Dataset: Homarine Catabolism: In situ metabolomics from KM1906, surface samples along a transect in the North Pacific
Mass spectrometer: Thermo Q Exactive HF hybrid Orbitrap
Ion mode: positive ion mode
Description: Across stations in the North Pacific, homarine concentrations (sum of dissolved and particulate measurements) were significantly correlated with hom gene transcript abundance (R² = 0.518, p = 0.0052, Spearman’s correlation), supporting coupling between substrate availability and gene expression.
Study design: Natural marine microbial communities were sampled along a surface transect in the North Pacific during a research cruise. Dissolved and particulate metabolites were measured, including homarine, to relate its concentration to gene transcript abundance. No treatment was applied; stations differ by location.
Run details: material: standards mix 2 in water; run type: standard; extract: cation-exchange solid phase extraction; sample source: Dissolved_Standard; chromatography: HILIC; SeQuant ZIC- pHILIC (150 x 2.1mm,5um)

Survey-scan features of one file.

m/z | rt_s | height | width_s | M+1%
136.062 | 399 | 2.0e5 | 6 | -
159.028 | 400 | 2.7e6 | 33 | -
112.062 | 401 | 2.2e5 | 11 | -
62.061 | 402 | 5.6e5 | 34 | -
128.070 | 403 | 4.6e5 | 5 | -
100.076 | 405 | 2.4e5 | 89 | -
263.111 | 406 | 3.9e5 | 12 | -
102.128 | 411 | 6.7e5 | 23 | 9
422.111 | 413 | 1.8e5 | 22 | -
113.048 | 414 | 3.5e5 | 7 | -
340.155 | 416 | 4.8e5 | 22 | -
127.073 | 417 | 6.1e7 | 24 | 0
128.076 | 417 | 2.0e6 | 24 | -
128.070 | 417 | 1.3e6 | 14 | 4
147.003 | 417 | 3.9e5 | 51 | -
377.053 | 417 | 3.1e5 | 24 | -
85.029 | 418 | 2.4e5 | 31 | -
238.116 | 419 | 1.1e6 | 20 | -
85.051 | 419 | 2.9e5 | 23 | -
134.033 | 420 | 1.1e6 | 27 | -
271.016 | 421 | 1.9e5 | 38 | -
128.070 | 422 | 1.3e6 | 4 | -
114.092 | 423 | 3.8e5 | 126 | -
245.076 | 423 | 1.9e5 | 19 | -
102.055 | 424 | 3.0e6 | 49 | 6
84.045 | 424 | 1.9e6 | 49 | -
112.051 | 425 | 5.4e7 | 23 | 5
92.037 | 425 | 8.0e5 | 95 | -
223.094 | 426 | 5.2e6 | 21 | 10
113.048 | 426 | 6.2e5 | 20 | -
95.024 | 426 | 4.2e5 | 23 | -
94.040 | 427 | 2.2e5 | 24 | -
112.076 | 428 | 1.7e5 | 53 | -
85.029 | 431 | 2.0e5 | 20 | -
374.024 | 440 | 1.9e5 | 19 | 11
179.005 | 441 | 4.7e7 | 23 | 5
150.078 | 446 | 1.7e5 | 4 | -
86.061 | 449 | 2.0e5 | 59 | -
88.076 | 449 | 3.4e5 | 49 | -
330.060 | 452 | 4.3e6 | 23 | 10
124.087 | 452 | 5.2e5 | 128 | -
190.107 | 454 | 5.9e5 | 153 | 10
125.071 | 456 | 2.1e5 | 57 | -
86.061 | 458 | 2.0e5 | 16 | -
170.970 | 466 | 5.9e5 | 23 | -
137.046 | 471 | 1.4e7 | 22 | 6
269.088 | 471 | 4.7e6 | 22 | 12
314.146 | 471 | 1.1e6 | 22 | -
372.151 | 471 | 3.1e5 | 21 | -
559.151 | 471 | 2.7e5 | 16 | -
138.043 | 471 | 2.2e5 | 19 | 8
537.169 | 471 | 1.7e5 | 16 | 26
291.070 | 474 | 2.9e6 | 19 | 11
584.181 | 474 | 4.2e5 | 14 | 24
332.097 | 474 | 3.4e5 | 18 | 16
307.044 | 474 | 3.4e5 | 20 | -
113.108 | 474 | 3.0e5 | 64 | -
294.118 | 480 | 4.1e6 | 27 | 12
276.108 | 480 | 3.7e6 | 27 | 12
339.176 | 480 | 7.4e5 | 27 | 14
609.212 | 480 | 2.0e5 | 19 | 33
308.134 | 480 | 1.8e5 | 20 | -
316.100 | 482 | 2.9e6 | 23 | 12
338.082 | 483 | 2.8e5 | 17 | -
100.076 | 486 | 2.6e5 | 9 | -
158.118 | 487 | 2.7e5 | 20 | -
72.081 | 488 | 5.3e5 | 15 | -
112.062 | 488 | 4.2e5 | 10 | -
559.187 | 488 | 2.9e5 | 11 | 23
212.074 | 488 | 1.7e5 | 25 | -
96.045 | 490 | 2.8e5 | 16 | -
144.066 | 493 | 2.5e5 | 39 | -
95.024 | 493 | 2.1e5 | 31 | -
266.075 | 494 | 3.7e6 | 21 | 9
509.161 | 494 | 6.1e5 | 15 | 20
282.049 | 494 | 2.4e5 | 20 | 13
244.093 | 495 | 8.0e6 | 21 | 11
487.179 | 495 | 3.0e6 | 17 | 21
88.076 | 495 | 3.0e5 | 5 | -
288.057 | 495 | 2.3e5 | 19 | -
112.051 | 496 | 1.3e7 | 21 | 4
186.076 | 496 | 3.0e6 | 4 | 9
102.055 | 496 | 1.0e6 | 4 | -
179.005 | 496 | 1.0e6 | 4 | -
171.113 | 496 | 9.2e5 | 204 | 11
84.045 | 496 | 7.3e5 | 4 | -
127.073 | 496 | 6.5e5 | 5 | -
168.066 | 496 | 2.9e5 | 10 | -
150.077 | 496 | 1.7e5 | 4 | -
205.090 | 498 | 1.9e5 | 26 | 14
96.045 | 499 | 2.2e5 | 7 | -
61.040 | 500 | 2.0e5 | 93 | -
138.055 | 501 | 1.1e6 | 34 | -
204.087 | 502 | 2.0e6 | 43 | -
222.097 | 502 | 1.3e6 | 46 | 8
417.124 | 502 | 3.5e5 | 13 | 16
128.954 | 502 | 3.2e5 | 29 | -
395.142 | 503 | 5.7e5 | 14 | 15
267.155 | 503 | 2.3e5 | 30 | -
153.054 | 504 | 2.5e5 | 21 | -
395.128 | 504 | 2.2e5 | 17 | -
325.088 | 504 | 2.1e5 | 14 | -
190.013 | 505 | 2.1e5 | 23 | -
197.115 | 507 | 4.1e5 | 21 | 8
152.057 | 510 | 1.2e7 | 20 | 6
92.037 | 510 | 6.4e5 | 6 | -
135.030 | 510 | 1.9e5 | 15 | -
174.039 | 511 | 2.9e6 | 21 | 6
177.069 | 511 | 2.2e5 | 53 | -
140.047 | 512 | 5.0e5 | 16 | -
122.081 | 512 | 4.1e5 | 18 | -
126.895 | 512 | 1.7e5 | 13 | -
139.050 | 512 | 6.1e7 | 18 | -
138.055 | 512 | 7.7e5 | 34 | -
141.054 | 512 | 3.1e5 | 15 | -
122.043 | 512 | 2.0e5 | 17 | -
93.045 | 514 | 1.1e6 | 18 | 7
86.061 | 514 | 2.6e5 | 75 | -
140.054 | 515 | 4.3e6 | 17 | -
121.040 | 515 | 2.5e6 | 19 | -
95.061 | 515 | 4.5e5 | 21 | -
92.037 | 516 | 7.3e5 | 82 | -
122.032 | 516 | 3.2e5 | 16 | -
121.032 | 517 | 3.6e7 | 18 | 4
207.105 | 518 | 5.6e5 | 18 | -
180.077 | 518 | 1.9e5 | 16 | -
88.076 | 519 | 4.3e5 | 37 | -
114.092 | 519 | 4.0e5 | 204 | -
161.094 | 520 | 3.4e5 | 15 | -
100.076 | 520 | 2.6e5 | 97 | -
160.097 | 522 | 7.8e7 | 19 | 8
146.118 | 523 | 3.1e7 | 20 | 0
147.121 | 523 | 2.3e6 | 20 | 3
87.045 | 523 | 2.1e6 | 20 | -
127.073 | 523 | 2.1e5 | 15 | -
244.079 | 524 | 2.2e6 | 57 | 10
465.169 | 524 | 1.9e5 | 16 | -
184.002 | 525 | 5.5e5 | 19 | -
130.086 | 529 | 3.4e5 | 20 | -
148.097 | 529 | 3.4e6 | 20 | 7
162.020 | 529 | 1.3e6 | 20 | -
102.092 | 529 | 2.3e5 | 304 | -
279.068 | 529 | 1.7e5 | 15 | -
170.079 | 529 | 1.7e5 | 14 | -
140.038 | 531 | 4.8e6 | 18 | 4
113.108 | 532 | 2.2e5 | 21 | -
340.011 | 534 | 1.8e5 | 14 | -
200.980 | 538 | 6.4e5 | 20 | -
336.165 | 543 | 2.6e5 | 18 | 17
206.102 | 544 | 2.5e5 | 17 | -
72.081 | 546 | 3.0e5 | 57 | 6
112.062 | 546 | 1.8e5 | 13 | -
257.100 | 548 | 4.5e5 | 15 | 13
280.175 | 549 | 3.7e5 | 16 | 14
85.029 | 549 | 1.7e5 | 17 | -
307.085 | 552 | 5.5e5 | 20 | -
322.055 | 552 | 4.8e5 | 20 | 11
284.099 | 553 | 7.3e6 | 20 | 11
152.057 | 553 | 5.2e6 | 21 | 6
589.173 | 553 | 3.4e5 | 13 | 24
306.081 | 554 | 4.9e6 | 20 | -
139.018 | 554 | 2.2e5 | 65 | -
347.107 | 555 | 3.9e5 | 18 | -
328.063 | 555 | 3.2e5 | 17 | -
128.954 | 566 | 7.2e5 | 27 | -
143.527 | 568 | 1.9e5 | 7 | -
143.171 | 569 | 2.0e5 | 5 | -
160.097 | 570 | 3.3e6 | 5 | -
186.076 | 570 | 2.9e6 | 4 | -
179.005 | 570 | 2.2e6 | 4 | -
146.117 | 570 | 1.6e6 | 4 | -
139.050 | 570 | 1.4e6 | 5 | -
118.086 | 570 | 1.4e6 | 809 | 7
112.051 | 570 | 8.5e5 | 4 | -
84.045 | 570 | 5.5e5 | 4 | -
111.092 | 570 | 5.3e5 | 4 | -
102.055 | 570 | 5.2e5 | 5 | -
113.108 | 570 | 4.5e5 | 8 | -
130.086 | 570 | 3.8e5 | 4 | -
367.094 | 570 | 2.8e5 | 9 | -
98.072 | 570 | 2.3e5 | 15 | -
309.041 | 570 | 1.9e5 | 8 | -
104.107 | 570 | 1.8e5 | 44 | -
68.050 | 570 | 1.7e5 | 10 | -
142.638 | 571 | 2.9e5 | 17 | -
143.527 | 571 | 2.9e5 | 12 | -
232.118 | 572 | 3.0e6 | 15 | 11
276.082 | 572 | 3.0e5 | 12 | -
61.040 | 572 | 2.6e5 | 219 | -
143.081 | 573 | 3.0e8 | 16 | 7
97.076 | 573 | 3.4e6 | 16 | 6
234.077 | 573 | 7.1e5 | 120 | -
254.100 | 573 | 2.3e5 | 15 | -
101.071 | 573 | 1.8e5 | 14 | -
132.102 | 574 | 5.7e7 | 16 | 0
133.105 | 574 | 3.6e6 | 16 | 7
144.079 | 574 | 2.2e6 | 16 | 8
88.076 | 575 | 2.9e5 | 126 | -
142.992 | 575 | 1.8e5 | 4 | -
64.016 | 577 | 3.7e5 | 36 | -
447.159 | 585 | 2.0e6 | 20 | 20
479.094 | 585 | 4.3e5 | 24 | 23
457.112 | 586 | 2.1e6 | 22 | 19
199.996 | 586 | 3.0e5 | 27 | -
102.092 | 586 | 2.2e5 | 199 | -
194.118 | 586 | 2.0e5 | 211 | -
213.099 | 587 | 3.0e5 | 242 | -
72.081 | 587 | 2.8e5 | 95 | -
119.069 | 587 | 2.3e5 | 77 | -
193.089 | 588 | 8.1e6 | 18 | 9
162.112 | 588 | 4.2e6 | 17 | 8
425.177 | 588 | 2.1e6 | 20 | 17
808.147 | 588 | 4.5e5 | 20 | 31
86.061 | 589 | 2.9e5 | 79 | -
212.095 | 590 | 4.0e6 | 252 | -
136.051 | 590 | 3.8e6 | 16 | 2
131.070 | 590 | 1.7e6 | 19 | 2
178.014 | 590 | 6.2e5 | 22 | -
135.047 | 591 | 6.8e7 | 16 | 0
104.071 | 591 | 3.5e6 | 226 | -
136.047 | 591 | 4.8e5 | 16 | -
470.235 | 591 | 2.6e5 | 14 | 24
63.027 | 591 | 2.4e5 | 16 | -
602.184 | 591 | 1.8e5 | 16 | -
156.032 | 593 | 2.1e6 | 19 | 5
786.165 | 593 | 1.8e6 | 16 | 33
701.259 | 593 | 1.7e5 | 13 | 38
263.132 | 594 | 6.0e6 | 24 | 12
138.022 | 594 | 3.3e5 | 18 | -
358.171 | 594 | 2.1e5 | 13 | -
105.074 | 594 | 1.9e5 | 95 | -
272.134 | 596 | 2.4e6 | 17 | 11
300.165 | 596 | 9.0e5 | 15 | 15
266.160 | 596 | 8.1e5 | 14 | 12
262.128 | 597 | 5.0e7 | 24 | -
278.093 | 597 | 1.3e6 | 18 | 20
144.102 | 597 | 6.3e5 | 16 | 9
293.063 | 597 | 5.2e5 | 18 | 9
255.107 | 597 | 5.0e5 | 16 | -
85.029 | 597 | 3.5e5 | 15 | -
488.178 | 597 | 2.6e5 | 16 | 23
87.045 | 598 | 6.1e5 | 15 | -
93.055 | 598 | 1.9e5 | 15 | -
277.089 | 601 | 1.4e7 | 19 | -
243.084 | 601 | 1.3e6 | 15 | 10
206.102 | 601 | 5.3e5 | 14 | -
238.128 | 601 | 3.1e5 | 14 | -
299.071 | 601 | 2.7e5 | 15 | 14
134.081 | 601 | 2.4e5 | 15 | -
92.037 | 602 | 6.1e5 | 125 | -
229.104 | 606 | 1.0e6 | 15 | -
211.094 | 607 | 2.1e6 | 16 | -
127.073 | 607 | 3.8e5 | 16 | -
128.954 | 610 | 8.4e5 | 18 | -
62.982 | 612 | 2.9e5 | 22 | -
100.076 | 612 | 1.9e5 | 18 | -
271.016 | 621 | 3.3e5 | 19 | 11
90.055 | 622 | 7.4e6 | 16 | 3
249.035 | 622 | 7.8e5 | 18 | 10
340.036 | 622 | 1.7e5 | 15 | -
651.222 | 623 | 2.0e5 | 15 | 32
251.132 | 624 | 1.9e5 | 17 | -
453.098 | 625 | 2.5e5 | 13 | 21
305.030 | 625 | 1.7e5 | 15 | -
227.052 | 626 | 1.3e7 | 16 | -
438.141 | 626 | 3.4e5 | 16 | -
222.097 | 627 | 3.5e6 | 15 | 8
250.128 | 627 | 1.4e6 | 16 | -
119.034 | 627 | 1.1e6 | 16 | -
101.024 | 627 | 7.8e5 | 16 | 5
431.116 | 628 | 5.7e5 | 13 | -
572.101 | 629 | 1.8e5 | 13 | -
87.045 | 631 | 1.8e6 | 17 | 5
205.071 | 631 | 1.7e6 | 15 | -
228.056 | 631 | 1.2e6 | 16 | 14
243.027 | 631 | 6.0e5 | 17 | 13
241.129 | 632 | 1.2e7 | 17 | 10
346.055 | 632 | 3.2e6 | 18 | 10
121.069 | 632 | 2.3e5 | 17 | -
263.111 | 633 | 7.9e5 | 20 | 11
86.061 | 633 | 2.1e5 | 48 | -
241.068 | 634 | 2.5e5 | 17 | -
368.037 | 636 | 7.7e5 | 19 | 10
213.073 | 636 | 5.1e5 | 15 | -
285.093 | 636 | 2.0e5 | 22 | 11
97.992 | 638 | 2.1e5 | 111 | -
100.076 | 638 | 1.7e5 | 18 | -
220.064 | 641 | 2.8e6 | 17 | 8
264.028 | 642 | 1.7e5 | 12 | 9
688.114 | 648 | 2.7e5 | 13 | 31
666.132 | 650 | 1.1e6 | 13 | 28
179.074 | 654 | 4.2e6 | 14 | 8
117.055 | 655 | 3.2e5 | 15 | -
128.018 | 657 | 2.0e5 | 18 | -
251.037 | 657 | 2.0e5 | 14 | -
167.049 | 657 | 1.9e5 | 16 | -
398.033 | 657 | 1.8e5 | 12 | 10
126.022 | 658 | 4.3e6 | 18 | -
148.004 | 658 | 1.2e6 | 20 | 3
169.986 | 658 | 1.1e6 | 22 | 2
316.982 | 660 | 1.9e5 | 16 | -
209.978 | 660 | 1.9e5 | 22 | -
159.076 | 668 | 8.5e6 | 15 | 6
143.082 | 671 | 9.2e5 | 4 | -
367.094 | 671 | 1.8e5 | 4 | -
72.081 | 674 | 2.0e5 | 25 | -
153.991 | 675 | 2.4e5 | 17 | -
110.027 | 676 | 8.8e5 | 17 | 3
219.048 | 680 | 6.4e5 | 20 | 9
88.076 | 680 | 2.1e5 | 27 | -
241.029 | 681 | 5.1e5 | 20 | 8
75.100 | 685 | 1.8e5 | 31 | -
97.992 | 689 | 2.2e5 | 95 | -
123.041 | 691 | 1.9e5 | 57 | -
370.052 | 693 | 6.1e5 | 16 | 11
392.034 | 693 | 2.2e5 | 15 | 15
426.048 | 695 | 1.8e5 | 17 | 26
348.070 | 696 | 2.1e6 | 16 | 11
230.102 | 699 | 2.1e5 | 13 | -
119.069 | 699 | 1.8e5 | 45 | -
90.055 | 700 | 4.5e6 | 15 | 3
332.562 | 700 | 3.4e5 | 12 | 26
664.117 | 703 | 2.2e6 | 14 | 26
686.099 | 703 | 4.7e5 | 13 | 25
708.081 | 703 | 2.0e5 | 13 | -
114.092 | 704 | 3.6e5 | 7 | -
88.040 | 705 | 4.9e5 | 14 | 4
72.081 | 705 | 2.4e5 | 30 | 7
148.060 | 706 | 5.6e6 | 15 | 6
123.055 | 706 | 2.4e5 | 11 | -
88.076 | 706 | 2.3e5 | 45 | -
119.069 | 707 | 1.9e5 | 64 | -
156.032 | 709 | 2.0e6 | 20 | 4
178.014 | 709 | 9.0e5 | 20 | 4
199.996 | 709 | 4.9e5 | 19 | 5
75.100 | 711 | 1.9e5 | 416 | -
227.114 | 712 | 1.2e7 | 17 | 10
249.096 | 712 | 1.7e6 | 16 | 11
210.087 | 712 | 3.4e5 | 17 | -
156.077 | 712 | 3.0e5 | 18 | -
271.078 | 712 | 2.6e5 | 15 | 12
228.111 | 712 | 1.7e5 | 17 | -
110.072 | 713 | 6.5e5 | 16 | -
197.981 | 718 | 1.9e5 | 16 | -
154.017 | 719 | 8.7e5 | 14 | -
162.020 | 724 | 1.1e6 | 18 | 4
140.038 | 725 | 2.4e6 | 17 | 4
184.002 | 725 | 5.9e5 | 17 | 4
223.994 | 728 | 1.7e5 | 17 | -
123.041 | 734 | 2.1e5 | 34 | -
128.954 | 735 | 1.1e6 | 24 | -
139.018 | 735 | 3.8e5 | 177 | 5
387.087 | 741 | 1.8e5 | 15 | -
560.079 | 745 | 1.4e6 | 13 | 17
582.061 | 745 | 4.2e5 | 14 | 17
269.062 | 745 | 1.7e5 | 16 | 11
216.985 | 747 | 3.0e5 | 15 | -
365.105 | 748 | 8.5e6 | 21 | 13
360.150 | 748 | 2.4e6 | 19 | 14
98.985 | 748 | 7.1e5 | 27 | -
173.021 | 748 | 6.8e5 | 14 | 4
195.003 | 748 | 6.1e5 | 15 | 4
381.079 | 748 | 3.5e5 | 19 | 17
707.222 | 748 | 3.1e5 | 13 | 26
388.181 | 748 | 2.7e5 | 28 | 17
184.980 | 748 | 2.0e5 | 9 | -
140.011 | 748 | 1.8e5 | 27 | -
272.980 | 749 | 1.8e5 | 16 | -
505.114 | 750 | 2.9e5 | 10 | 22
303.006 | 751 | 2.4e5 | 18 | -
162.998 | 753 | 1.0e6 | 17 | 6
62.061 | 754 | 9.0e5 | 439 | -
104.107 | 755 | 6.6e6 | 19 | 6
64.016 | 755 | 3.0e5 | 6 | -
88.076 | 756 | 2.7e5 | 59 | 6
625.115 | 759 | 6.3e5 | 13 | 21
630.071 | 759 | 5.9e5 | 15 | 19
343.123 | 759 | 2.3e5 | 24 | -
608.089 | 760 | 1.3e6 | 13 | 20
428.037 | 760 | 6.9e5 | 16 | 12
652.053 | 763 | 2.4e5 | 17 | -
192.987 | 763 | 1.9e5 | 16 | -
170.012 | 763 | 1.3e6 | 16 | 5
124.006 | 763 | 3.4e5 | 14 | -
213.976 | 766 | 4.8e5 | 16 | -
191.994 | 766 | 2.8e5 | 16 | -
214.969 | 767 | 2.5e5 | 19 | 13
61.040 | 773 | 2.4e5 | 41 | -
64.016 | 778 | 2.7e5 | 41 | -
315.105 | 781 | 5.6e5 | 9 | 14
102.092 | 781 | 1.8e5 | 29 | -
338.181 | 781 | 1.7e5 | 10 | 20
253.008 | 782 | 4.8e5 | 14 | -
274.990 | 782 | 2.7e5 | 15 | 7
97.029 | 783 | 3.1e5 | 13 | 6
72.081 | 786 | 2.3e5 | 81 | -
88.022 | 787 | 1.7e5 | 14 | -
223.075 | 788 | 2.8e6 | 14 | 8
245.057 | 788 | 1.5e6 | 14 | 7
283.019 | 788 | 7.4e5 | 14 | 7
